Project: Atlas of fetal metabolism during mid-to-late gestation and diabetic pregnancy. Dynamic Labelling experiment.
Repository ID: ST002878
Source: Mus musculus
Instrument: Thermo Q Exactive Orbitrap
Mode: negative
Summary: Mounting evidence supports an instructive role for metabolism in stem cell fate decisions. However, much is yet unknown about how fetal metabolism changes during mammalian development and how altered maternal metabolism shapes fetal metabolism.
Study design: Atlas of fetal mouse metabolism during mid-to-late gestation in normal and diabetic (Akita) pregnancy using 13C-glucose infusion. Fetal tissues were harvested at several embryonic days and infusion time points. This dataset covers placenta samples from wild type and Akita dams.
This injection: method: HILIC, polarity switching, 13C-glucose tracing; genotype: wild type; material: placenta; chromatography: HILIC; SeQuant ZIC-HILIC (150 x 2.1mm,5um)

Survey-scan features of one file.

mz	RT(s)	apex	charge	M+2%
115.9194	412	3.1e4	-	-
172.9913	412	2.5e4	-	-
298.0277	415	2.2e5	-	-
519.1848	415	2.1e5	1	-
220.0816	415	1.6e5	-	-
210.0373	415	1.3e5	-	-
123.9007	415	8.2e4	-	-
211.0825	415	7.4e4	-	-
526.1059	415	7.2e4	-	-
146.0445	415	7.0e4	-	-
216.0504	415	6.8e4	-	-
366.0562	415	6.7e4	-	-
159.0285	415	4.4e4	-	-
172.0602	415	3.6e4	-	-
346.0537	415	3.4e4	-	-
88.0107	415	3.3e4	-	-
358.1247	415	2.7e4	-	-
140.9850	415	2.5e4	-	-
396.0814	415	2.3e4	-	-
311.1679	415	1.9e4	-	-
189.0394	415	1.8e4	-	-
228.0632	419	1.7e5	-	-
282.0332	419	7.1e4	-	-
176.0552	419	4.6e4	-	-
438.9828	419	3.2e4	-	-
357.1406	419	2.7e4	-	-
111.0437	419	2.5e4	-	-
265.0187	419	2.3e4	-	-
221.0518	422	2.2e5	-	-
110.0710	422	1.8e5	-	-
316.1146	422	1.4e5	-	-
155.0579	422	1.3e5	-	-
223.0489	422	1.0e5	-	-
267.0715	422	9.4e4	-	-
360.0099	422	8.2e4	-	-
185.0752	422	6.5e4	-	-
347.0744	422	6.0e4	-	-
198.0067	422	5.5e4	-	-
205.0512	422	4.7e4	-	-
445.0815	422	4.6e4	-	-
367.0263	422	4.2e4	-	-
124.0390	422	1.9e4	-	-
200.9963	425	1.9e5	-	-
433.1120	425	1.8e5	-	-
161.0442	425	1.8e5	-	-
192.9872	425	1.4e5	-	-
328.1156	425	1.4e5	-	-
260.0703	425	1.3e5	-	-
547.1673	425	1.2e5	-	-
143.0336	425	1.2e5	-	-
341.1488	425	1.1e5	-	-
310.1247	425	9.7e4	-	-
118.0398	425	7.7e4	-	-
131.0335	425	7.6e4	-	-
179.9959	425	7.0e4	-	-
159.0649	425	6.7e4	-	-
217.1183	425	5.9e4	-	-
218.0772	425	5.1e4	-	-
278.9807	425	5.1e4	-	-
382.0469	425	4.6e4	-	-
258.0282	425	4.2e4	-	-
254.0145	425	4.0e4	-	-
95.0125	425	3.5e4	-	-
158.1252	425	3.0e4	-	-
372.1288	428	1.7e5	-	-
78.9575	428	1.7e5	-	-
299.1005	428	1.5e5	-	-
302.1001	428	1.3e5	-	-
256.0489	428	1.3e5	-	-
456.0852	428	1.2e5	-	-
436.1116	428	1.2e5	-	-
323.0781	428	9.4e4	-	-
413.1337	428	7.7e4	-	-
272.0439	428	7.6e4	-	-
152.0426	428	6.5e4	-	-
213.0159	428	4.8e4	-	-
396.0942	428	4.7e4	-	-
379.1445	428	4.5e4	-	-
294.0281	431	2.0e5	-	-
124.0209	431	1.9e5	-	-
756.1529	431	1.9e5	-	-
78.9569	431	1.8e5	-	-
505.1046	431	1.6e5	-	-
91.0491	431	1.5e5	-	-
397.0780	431	9.5e4	-	-
310.0900	431	4.8e4	-	-
385.0882	431	3.8e4	-	-
378.0834	431	3.3e4	-	-
175.0599	431	3.3e4	-	-
224.0555	431	3.2e4	-	-
103.9975	431	3.2e4	-	-
448.1225	431	3.2e4	-	-
298.0228	434	1.4e5	-	-
343.0807	434	1.2e5	-	-
364.0908	434	1.2e5	-	-
755.1334	434	1.2e5	-	-
228.0801	434	1.0e5	-	-
881.1666	434	1.0e5	-	-
81.9514	434	6.6e4	-	-
199.0962	434	3.1e4	-	-
